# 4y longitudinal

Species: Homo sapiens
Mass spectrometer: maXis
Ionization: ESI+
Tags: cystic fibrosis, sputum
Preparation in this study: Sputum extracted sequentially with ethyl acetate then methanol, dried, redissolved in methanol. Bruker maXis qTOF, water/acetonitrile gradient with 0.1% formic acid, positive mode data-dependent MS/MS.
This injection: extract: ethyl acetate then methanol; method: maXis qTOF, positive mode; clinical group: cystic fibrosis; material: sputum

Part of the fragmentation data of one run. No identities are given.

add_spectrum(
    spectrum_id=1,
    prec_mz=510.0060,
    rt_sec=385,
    peaks=[(104.1097, 29), (176.9950, 28), (184.0752, 59), (195.0043, 43), (279.1562, 30), (301.6928, 33), (307.2212, 27), (337.2110, 39), (341.0813, 32), (353.3110, 26), (367.3125, 32), (370.8874, 42), (372.8862, 29), (386.8487, 28), (398.3036, 34), (403.0082, 35), (423.0358, 25), (428.8395, 27), (431.3407, 31), (431.7996, 27), (437.2758, 27), (442.2004, 25), (448.8713, 30), (455.3542, 33), (457.2248, 34), (461.2124, 28), (477.7056, 25), (482.8216, 38), (484.2264, 39), (485.2605, 28), (485.8262, 31), (487.8066, 27), (507.1865, 32), (507.2268, 27), (507.2722, 46), (508.2822, 100)]
)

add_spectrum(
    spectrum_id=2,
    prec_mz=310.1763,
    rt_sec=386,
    peaks=[(104.1074, 29), (112.9920, 38), (124.9993, 16), (136.9344, 26), (137.1288, 18), (158.0390, 45), (169.0529, 18), (183.0726, 16), (184.0741, 100), (185.0761, 21), (190.9623, 16), (192.9599, 21), (210.9682, 20), (211.9837, 18), (218.0683, 16), (224.1079, 16), (228.9003, 17), (237.9980, 26), (240.0340, 30), (240.1010, 41), (252.9572, 17), (253.1377, 17), (254.9918, 18), (260.1197, 17), (260.9279, 19), (273.0154, 22), (274.0128, 18), (279.9248, 22), (281.1763, 22)]
)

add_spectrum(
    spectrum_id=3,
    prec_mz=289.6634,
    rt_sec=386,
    peaks=[(95.0868, 26), (98.1049, 30), (104.1068, 76), (106.1155, 27), (109.0987, 27), (112.9925, 59), (118.9226, 27), (125.0023, 50), (125.1017, 26), (131.0018, 56), (135.1156, 28), (136.9317, 54), (139.0277, 31), (158.0334, 30), (159.0138, 29), (162.9466, 48), (164.2027, 31), (184.0732, 71), (192.9606, 43), (196.9344, 100), (210.9677, 32), (214.9933, 27), (224.1063, 27), (228.9741, 46), (230.0640, 27), (232.0606, 28), (233.1108, 26), (236.0003, 29), (237.9959, 58), (240.1026, 34), (240.9329, 27), (242.9245, 38), (253.9584, 26), (256.0065, 39), (260.1261, 33), (274.0213, 34)]
)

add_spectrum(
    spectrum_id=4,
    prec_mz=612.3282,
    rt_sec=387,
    peaks=[(104.1080, 65), (105.1113, 8), (137.1335, 11), (184.0703, 8), (206.0565, 12), (240.9700, 9), (262.0975, 10), (306.9910, 12), (320.1034, 11), (324.0500, 10), (360.8853, 8), (371.2293, 10), (415.1887, 8), (416.2153, 8), (426.8841, 8), (463.2188, 21), (473.8118, 9), (485.2681, 59), (485.3613, 8), (486.1772, 12), (486.2653, 28), (487.2684, 11), (490.5048, 9), (499.8181, 8), (507.2403, 21), (523.3591, 9), (525.2001, 8), (526.2040, 11), (530.7104, 8), (543.7369, 9), (544.2801, 10), (544.3429, 100), (544.4008, 9), (545.3508, 13), (550.7671, 9), (555.1522, 10)]
)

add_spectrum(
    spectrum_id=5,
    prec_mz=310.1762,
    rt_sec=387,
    peaks=[(97.1080, 37), (104.1098, 30), (107.0875, 29), (112.9929, 45), (116.0364, 35), (117.9977, 34), (162.9453, 49), (167.0499, 34), (175.1544, 36), (180.9541, 26), (183.0672, 31), (184.0770, 100), (208.0124, 28), (210.9670, 32), (225.9051, 31), (229.0538, 29), (236.9858, 54), (240.1089, 55), (242.1144, 32), (244.0258, 34), (244.1471, 35), (253.9236, 32), (256.9485, 29), (258.0311, 37), (259.9400, 28), (260.1293, 29), (266.1826, 27), (267.9063, 27), (267.9357, 31), (288.9347, 61), (294.1085, 33), (294.9213, 27), (306.9492, 33)]
)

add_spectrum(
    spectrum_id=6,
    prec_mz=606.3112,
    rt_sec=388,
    peaks=[(104.1070, 100), (105.1116, 25), (134.9977, 16), (211.9141, 15), (240.0317, 19), (270.0279, 17), (278.0467, 16), (292.0812, 20), (294.9692, 17), (296.0557, 17), (297.3461, 16), (325.0791, 22), (340.2982, 17), (340.9049, 17), (394.0491, 17), (406.9010, 16), (410.8246, 17), (441.2049, 16), (445.2003, 28), (447.8346, 22), (456.7823, 20), (457.1896, 17), (458.2083, 23), (460.9645, 17), (463.2148, 15), (475.2105, 31), (480.1621, 24), (504.2821, 26), (510.8549, 18), (516.9456, 29), (520.8535, 22), (529.2260, 16), (560.3043, 40), (561.3134, 36), (578.3192, 16), (588.2349, 17)]
)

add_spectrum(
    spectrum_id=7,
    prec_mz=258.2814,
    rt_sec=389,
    peaks=[(97.9906, 35), (118.9134, 38), (140.9586, 39), (144.9610, 32), (154.9395, 33), (158.9313, 40), (160.0293, 41), (164.9713, 47), (168.9106, 58), (176.9791, 27), (177.9097, 40), (180.9193, 48), (182.9164, 64), (184.0757, 30), (184.9353, 44), (186.9136, 67), (190.9183, 49), (194.9070, 46), (198.9202, 33), (199.9275, 53), (200.8842, 47), (200.9296, 78), (201.9490, 38), (214.9350, 47), (216.9363, 52), (218.9372, 34), (219.9179, 53), (222.9237, 51), (226.9443, 47), (232.9321, 47), (234.9375, 100), (235.9361, 43), (236.9476, 75), (237.9273, 50), (252.9543, 88), (254.9627, 71)]
)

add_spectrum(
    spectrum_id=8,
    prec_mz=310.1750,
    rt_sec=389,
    peaks=[(104.1113, 46), (121.1007, 47), (130.9996, 41), (158.0365, 65), (163.9300, 50), (167.0431, 55), (170.9316, 64), (170.9654, 36), (180.9621, 39), (184.0747, 51), (185.9055, 53), (185.9706, 43), (193.9635, 50), (202.9090, 43), (208.0296, 36), (210.9736, 36), (213.0513, 49), (217.9008, 41), (224.9127, 39), (228.9829, 100), (230.8919, 49), (232.9164, 40), (242.9172, 48), (246.9069, 36), (248.9438, 43), (250.0409, 57), (251.0963, 39), (252.9002, 36), (254.8822, 41), (264.9891, 36), (267.9259, 47), (268.9269, 45), (277.9106, 50), (289.9457, 58), (294.8974, 42), (299.1574, 35)]
)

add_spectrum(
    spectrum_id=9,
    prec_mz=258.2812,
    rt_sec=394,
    peaks=[(97.9886, 13), (124.9393, 17), (134.9838, 19), (154.9469, 15), (158.9310, 18), (170.9654, 20), (183.9812, 17), (192.9448, 20), (198.9158, 17), (198.9329, 42), (199.0212, 12), (199.9142, 21), (199.9995, 12), (200.9244, 20), (200.9519, 19), (201.9286, 18), (213.9295, 25), (216.9301, 38), (218.9347, 38), (220.9402, 19), (226.9443, 19), (230.9342, 25), (233.9289, 18), (234.9420, 20), (234.9833, 19), (235.9361, 18), (236.9494, 100), (237.9366, 13), (242.9513, 17), (248.9375, 20), (249.9591, 18), (252.9439, 18), (254.9582, 43)]
)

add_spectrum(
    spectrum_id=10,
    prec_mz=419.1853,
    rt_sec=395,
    peaks=[(136.9331, 23), (149.0243, 27), (158.9686, 22), (162.1030, 38), (183.9650, 25), (199.8672, 22), (272.3253, 33), (278.8636, 26), (281.8929, 36), (285.1098, 38), (286.1183, 27), (290.8885, 33), (297.8714, 23), (307.8599, 46), (308.8839, 31), (312.8772, 31), (314.8940, 20), (318.8725, 37), (318.9187, 33), (324.3511, 34), (325.8690, 25), (327.8191, 24), (335.8237, 35), (346.8467, 24), (347.2101, 22), (347.8668, 25), (359.2538, 29), (365.2424, 31), (368.9373, 30), (369.3809, 33), (372.8583, 31), (373.8428, 24), (376.9198, 26), (378.3817, 22), (387.8593, 36), (419.1856, 100)]
)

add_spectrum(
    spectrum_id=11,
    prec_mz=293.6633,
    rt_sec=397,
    peaks=[(97.1002, 41), (104.1098, 54), (112.9928, 37), (115.0695, 38), (117.9977, 87), (130.9950, 46), (134.9538, 48), (136.0101, 38), (162.9478, 54), (167.0406, 40), (179.1435, 46), (179.9302, 58), (181.0264, 62), (184.0723, 83), (210.9591, 78), (214.0838, 36), (214.9612, 46), (224.8862, 39), (225.9081, 50), (226.9083, 49), (227.0132, 59), (228.9665, 41), (230.9281, 40), (232.9255, 46), (239.9423, 54), (247.9964, 46), (252.9177, 68), (261.9106, 43), (269.9331, 100), (270.9137, 52), (275.9698, 36), (278.9633, 38), (279.0199, 58), (279.1529, 40), (281.2216, 50), (285.1669, 46)]
)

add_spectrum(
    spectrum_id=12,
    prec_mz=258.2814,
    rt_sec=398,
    peaks=[(133.9798, 21), (135.9405, 25), (138.0369, 21), (140.9221, 22), (146.0942, 30), (154.9494, 25), (158.9310, 25), (182.9326, 34), (182.9568, 25), (183.0860, 21), (184.8974, 30), (198.9172, 24), (199.9122, 13), (199.9741, 5), (200.9263, 48), (201.9321, 18), (212.9206, 28), (213.9237, 27), (216.9280, 49), (217.9272, 26), (218.9326, 62), (218.9597, 36), (219.9444, 25), (220.0418, 13), (220.8781, 22), (230.9342, 16), (234.9431, 100), (235.1176, 11), (235.9470, 48), (236.9521, 81), (242.1578, 32), (251.2224, 19), (253.9458, 18), (254.9572, 70), (255.0220, 10)]
)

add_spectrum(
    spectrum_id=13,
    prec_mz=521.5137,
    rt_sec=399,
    peaks=[(104.1098, 35), (106.0499, 43), (141.1572, 43), (184.0742, 100), (203.9990, 39), (209.1189, 34), (268.0888, 32), (325.8762, 53), (339.2888, 96), (340.8792, 39), (352.2868, 34), (383.8366, 49), (403.8837, 28), (406.9572, 32), (414.3011, 28), (426.8224, 37), (428.8436, 30), (436.8556, 36), (441.8113, 41), (442.4868, 36), (451.4881, 30), (454.0089, 32), (456.2082, 39), (456.7908, 30), (459.8073, 30), (461.1354, 30), (471.8514, 28), (477.2273, 30), (480.4761, 32), (480.9911, 34), (498.4966, 40), (498.8041, 31), (506.3666, 36), (507.4991, 46), (507.9981, 39), (519.3602, 32)]
)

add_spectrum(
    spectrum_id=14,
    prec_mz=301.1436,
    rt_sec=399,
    peaks=[(66.0715, 45), (103.9454, 46), (104.1058, 42), (136.9339, 60), (140.9185, 45), (144.9323, 36), (147.1015, 36), (154.9436, 100), (162.9504, 52), (172.9541, 42), (175.8900, 55), (177.1619, 46), (181.0371, 58), (192.9546, 90), (198.9117, 36), (200.9190, 41), (200.9435, 54), (202.0254, 45), (204.8755, 41), (204.9182, 73), (210.9649, 57), (212.9264, 50), (213.9346, 58), (214.0780, 47), (218.9233, 48), (220.9846, 44), (225.0026, 57), (225.9260, 56), (228.9796, 45), (233.8620, 40), (234.9375, 37), (236.9337, 42), (245.8698, 58), (263.8726, 41), (281.8895, 60), (294.9282, 36)]
)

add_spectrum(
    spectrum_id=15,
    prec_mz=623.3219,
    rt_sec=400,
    peaks=[(120.9628, 26), (135.0000, 28), (189.0857, 21), (216.9823, 36), (226.9473, 33), (234.9955, 25), (265.0072, 33), (283.0240, 82), (289.1667, 39), (295.1538, 32), (298.0672, 30), (330.0642, 34), (338.0887, 26), (341.3097, 71), (350.8948, 22), (357.0618, 22), (379.4277, 31), (381.3025, 25), (392.8569, 28), (415.9758, 32), (418.2886, 36), (443.2679, 24), (455.9957, 42), (459.3422, 26), (461.2901, 26), (483.2606, 31), (491.3338, 28), (530.6830, 22), (540.0243, 27), (554.8286, 21), (558.0209, 32), (565.7908, 36), (598.1716, 23), (604.9761, 26), (605.3238, 67), (623.3232, 100)]
)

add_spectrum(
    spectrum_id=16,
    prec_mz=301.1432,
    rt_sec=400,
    peaks=[(118.9140, 33), (131.0542, 30), (136.9343, 100), (138.9292, 34), (160.9925, 34), (165.9671, 43), (172.9619, 47), (174.9420, 40), (179.9729, 38), (185.9109, 34), (194.9070, 32), (194.9792, 51), (200.9437, 35), (204.8783, 42), (212.2375, 43), (212.9230, 31), (213.9121, 31), (216.9278, 35), (218.9361, 37), (222.9356, 33), (224.9101, 37), (226.9117, 31), (230.9342, 55), (233.9350, 41), (236.9357, 37), (237.9243, 48), (248.9658, 33), (252.9477, 31), (253.0902, 48), (253.9288, 52), (260.9292, 37), (269.9102, 34), (271.2491, 48), (273.9205, 37), (278.9334, 38), (297.8645, 31)]
)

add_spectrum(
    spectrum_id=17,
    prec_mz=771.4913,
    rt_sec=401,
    peaks=[(132.9934, 31), (136.0807, 30), (162.0244, 17), (164.0141, 29), (184.0741, 100), (185.0734, 15), (226.1205, 20), (226.9532, 18), (264.2768, 17), (301.1504, 16), (365.2501, 14), (414.8765, 16), (432.1967, 20), (537.7392, 19), (559.8089, 18), (561.7411, 29), (566.7902, 16), (587.8826, 19), (595.7355, 18), (610.7662, 15), (627.5336, 19), (631.1584, 24), (636.8360, 15), (637.4388, 16), (661.7037, 21), (665.2357, 16), (669.6884, 16), (670.8013, 16), (675.7536, 20), (677.7676, 18), (681.8202, 18), (686.8703, 18), (692.8765, 27), (707.1989, 25), (709.4977, 18), (771.4917, 96)]
)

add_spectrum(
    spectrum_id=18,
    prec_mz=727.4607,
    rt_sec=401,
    peaks=[(107.9666, 17), (177.0877, 7), (309.2897, 11), (312.3353, 7), (336.1264, 8), (337.2752, 11), (338.2790, 9), (339.3010, 9), (367.9098, 7), (369.6870, 8), (387.0797, 8), (394.3455, 10), (404.4238, 5), (410.8488, 12), (509.2997, 10), (532.9778, 11), (550.7717, 10), (562.1988, 10), (565.8051, 8), (572.6520, 5), (572.8044, 10), (583.7929, 7), (586.6431, 8), (588.8529, 9), (615.7440, 13), (617.1226, 15), (618.4879, 9), (623.7653, 7), (639.3194, 7), (642.7661, 9), (643.3565, 7), (644.7910, 8), (645.3065, 11), (678.7473, 8), (724.5256, 7), (727.4663, 100)]
)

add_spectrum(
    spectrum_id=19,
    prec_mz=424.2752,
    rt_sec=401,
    peaks=[(132.9842, 45), (143.0885, 54), (241.9318, 45), (247.2103, 48), (263.9372, 37), (266.2736, 38), (274.9261, 36), (281.8661, 51), (286.8902, 50), (295.1879, 44), (300.8983, 50), (312.3705, 47), (319.1854, 43), (328.3923, 37), (337.2037, 46), (339.2057, 40), (343.1925, 44), (344.1869, 36), (344.8925, 44), (345.2178, 41), (357.2348, 40), (362.8539, 48), (366.8798, 50), (370.3914, 51), (372.8468, 39), (375.0751, 38), (394.2981, 38), (394.8515, 50), (398.7287, 41), (400.1964, 48), (404.2757, 37), (406.2950, 43), (417.3082, 49), (417.9264, 37), (422.2707, 40), (424.2775, 100)]
)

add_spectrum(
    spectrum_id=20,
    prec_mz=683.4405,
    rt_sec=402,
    peaks=[(137.0263, 6), (178.1141, 6), (197.0886, 9), (308.0869, 5), (317.1264, 7), (346.8727, 8), (365.3147, 7), (373.2542, 7), (381.2947, 5), (396.7996, 8), (447.8472, 6), (450.8510, 5), (464.5393, 6), (482.7648, 6), (505.8025, 5), (507.8232, 4), (513.3139, 4), (528.7408, 4), (532.7435, 5), (544.7631, 5), (547.7912, 5), (553.8025, 4), (566.8044, 4), (581.7462, 8), (582.7547, 7), (586.7877, 6), (588.7949, 5), (591.7493, 4), (594.7935, 4), (606.7299, 5), (621.7489, 5), (628.8056, 5), (639.2975, 6), (641.3087, 4), (657.2878, 5), (683.4376, 100)]
)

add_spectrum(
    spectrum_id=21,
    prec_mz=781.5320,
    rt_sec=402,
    peaks=[(177.1142, 15), (184.0740, 47), (185.0746, 15), (264.2704, 7), (293.1433, 18), (389.3148, 18), (413.0907, 14), (413.2525, 10), (457.1992, 16), (518.7436, 5), (520.5084, 9), (574.2104, 13), (602.7705, 6), (605.6813, 10), (624.7299, 13), (636.7205, 14), (644.2200, 13), (669.7296, 7), (671.2601, 19), (674.7400, 16), (679.7327, 22), (681.6643, 11), (686.8025, 9), (722.5663, 12), (778.5615, 14), (781.5343, 100)]
)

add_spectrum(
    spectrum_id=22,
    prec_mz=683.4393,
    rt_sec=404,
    peaks=[(141.1548, 8), (174.9542, 6), (192.1853, 7), (207.1006, 10), (212.1402, 11), (341.2137, 7), (342.3064, 4), (348.9998, 8), (350.8911, 11), (446.7949, 8), (463.2577, 8), (472.2319, 10), (493.7764, 7), (503.8394, 8), (529.8168, 11), (534.2421, 6), (534.7804, 6), (543.3101, 7), (546.7437, 9), (552.7726, 10), (554.7396, 7), (577.7784, 6), (580.8010, 5), (584.7117, 7), (585.7324, 7), (596.7657, 5), (597.7677, 8), (618.0524, 8), (619.7506, 9), (634.1619, 6), (639.7623, 9), (652.5258, 5), (662.7433, 8), (668.7462, 5), (677.4464, 5), (683.4393, 100)]
)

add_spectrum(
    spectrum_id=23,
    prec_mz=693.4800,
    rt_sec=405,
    peaks=[(177.1115, 12), (184.0730, 15), (191.0915, 18), (207.9693, 14), (286.9745, 16), (290.9326, 12), (360.8853, 8), (387.1619, 9), (414.2808, 12), (466.8972, 11), (478.4236, 11), (495.2413, 9), (497.2940, 13), (517.2262, 8), (534.7850, 10), (537.2032, 13), (544.8141, 13), (548.2991, 13), (555.2178, 11), (557.8000, 12), (562.2177, 9), (564.8027, 11), (568.2220, 15), (576.7886, 19), (579.2241, 15), (582.6154, 10), (588.2445, 11), (588.6163, 19), (589.1910, 11), (607.0486, 9), (607.2055, 9), (638.2380, 10), (640.6889, 7), (643.7099, 8), (677.1253, 11), (693.4825, 100)]
)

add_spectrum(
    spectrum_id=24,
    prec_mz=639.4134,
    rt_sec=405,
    peaks=[(96.9924, 10), (187.1123, 11), (255.0665, 9), (263.1295, 11), (264.2704, 13), (275.0977, 9), (332.1828, 10), (341.3019, 8), (368.8685, 9), (410.8690, 8), (414.8400, 9), (433.2027, 8), (446.8538, 9), (448.8460, 13), (460.8492, 8), (486.7874, 10), (489.7778, 9), (495.2324, 8), (497.7868, 8), (498.8175, 9), (500.3299, 14), (508.8327, 8), (510.1894, 10), (522.7356, 10), (523.1543, 14), (525.8298, 9), (547.2510, 8), (549.7867, 7), (550.5056, 12), (564.7924, 8), (574.7590, 29), (584.6829, 12), (611.7502, 7), (636.4694, 10), (637.3132, 10), (639.4119, 100)]
)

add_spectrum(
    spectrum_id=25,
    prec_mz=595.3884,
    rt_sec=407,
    peaks=[(193.1273, 9), (217.0468, 7), (226.9413, 12), (282.0198, 8), (288.9333, 7), (298.3387, 15), (307.1514, 12), (320.8872, 9), (334.8251, 11), (346.8541, 12), (399.9059, 7), (412.2417, 8), (414.9859, 9), (441.9159, 6), (464.4235, 7), (465.2259, 9), (466.8585, 9), (474.3101, 9), (484.8222, 9), (490.3594, 6), (496.8326, 10), (504.8317, 7), (521.0624, 9), (526.2908, 17), (530.7792, 10), (535.2914, 6), (535.8026, 10), (537.3055, 7), (538.8196, 9), (540.7849, 11), (554.8052, 10), (555.2366, 12), (569.1047, 8), (576.1340, 8), (593.3286, 10), (595.3872, 100)]
)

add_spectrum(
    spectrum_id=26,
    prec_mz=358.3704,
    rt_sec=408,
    peaks=[(77.9493, 3), (102.0931, 10), (106.0827, 11), (194.1187, 9), (197.0188, 9), (212.9209, 10), (214.9146, 9), (215.8960, 10), (218.9008, 9), (232.9285, 10), (239.9423, 9), (252.8939, 9), (254.8790, 17), (260.9131, 10), (263.8823, 6), (272.8839, 7), (285.7015, 6), (290.9157, 9), (294.8769, 8), (298.8959, 13), (300.8879, 7), (302.8935, 9), (306.1303, 6), (310.3091, 13), (310.9238, 10), (311.9098, 12), (313.8636, 7), (314.3251, 10), (314.3442, 11), (314.8728, 7), (322.1005, 11), (323.4019, 9), (340.3560, 15), (341.3619, 20), (358.3716, 100)]
)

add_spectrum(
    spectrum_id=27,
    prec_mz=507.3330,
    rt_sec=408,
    peaks=[(158.9962, 5), (159.1192, 6), (168.1355, 7), (196.8847, 6), (205.0835, 5), (211.0950, 8), (247.8710, 6), (250.8693, 8), (303.6873, 5), (320.0464, 6), (328.8361, 5), (335.2003, 6), (339.2130, 6), (341.3056, 12), (351.8723, 5), (364.2808, 7), (366.8531, 5), (367.3186, 12), (368.3183, 5), (370.8799, 8), (379.9939, 7), (380.1918, 6), (381.1936, 6), (388.8811, 7), (389.8765, 5), (396.8338, 6), (402.8204, 5), (405.7978, 8), (412.1609, 7), (414.8481, 7), (415.2008, 5), (416.3412, 5), (447.2788, 9), (461.2713, 15), (495.2900, 8), (507.3340, 100)]
)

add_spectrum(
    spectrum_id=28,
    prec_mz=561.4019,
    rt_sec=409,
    peaks=[(129.1067, 10), (184.0730, 10), (221.0793, 6), (226.9563, 12), (228.9635, 12), (284.2770, 10), (292.9015, 9), (336.3381, 6), (350.9060, 7), (357.3740, 10), (388.9222, 9), (391.3082, 12), (400.8377, 10), (423.3387, 6), (424.3016, 13), (429.8375, 6), (440.7953, 12), (443.7544, 8), (444.8409, 8), (450.8172, 7), (452.8393, 6), (457.2077, 7), (457.8114, 12), (466.8284, 6), (470.2618, 6), (473.8031, 8), (475.2078, 6), (477.7535, 6), (481.8076, 10), (492.4726, 6), (494.4400, 4), (498.5108, 6), (554.1866, 5), (558.8063, 8), (559.5170, 4), (561.4030, 100)]
)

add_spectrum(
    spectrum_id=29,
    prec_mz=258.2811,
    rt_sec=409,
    peaks=[(119.0833, 12), (128.9824, 15), (132.9039, 10), (134.9491, 18), (137.1265, 20), (152.9344, 12), (154.9469, 25), (156.9675, 25), (162.9224, 16), (163.0520, 21), (168.9598, 26), (181.0692, 21), (196.9043, 5), (197.0020, 17), (198.9190, 36), (199.9178, 20), (200.9285, 31), (202.9883, 10), (206.9288, 15), (210.9244, 12), (214.9466, 27), (216.9274, 36), (216.9559, 17), (218.9410, 18), (221.9323, 24), (226.9143, 16), (229.9433, 16), (230.9321, 18), (234.9448, 27), (236.9475, 100), (237.9427, 16), (240.9391, 26), (248.9438, 18), (252.9445, 7), (254.9570, 26)]
)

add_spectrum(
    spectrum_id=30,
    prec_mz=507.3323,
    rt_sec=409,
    peaks=[(138.0626, 8), (146.9832, 7), (155.0683, 7), (168.0633, 8), (220.1009, 7), (240.1027, 10), (271.1508, 8), (272.1480, 12), (304.9962, 8), (315.1978, 7), (316.8571, 11), (320.2102, 8), (327.3076, 13), (332.8796, 8), (341.3056, 8), (342.3101, 7), (342.8927, 7), (359.8501, 7), (365.8627, 8), (367.3129, 8), (367.3870, 7), (370.8895, 7), (371.8905, 7), (389.3580, 12), (401.1685, 7), (406.9131, 8), (411.8539, 10), (427.8304, 9), (434.2016, 9), (442.8368, 9), (443.8425, 8), (444.1696, 7), (456.7142, 11), (462.2697, 9), (504.3712, 8), (507.3318, 100)]
)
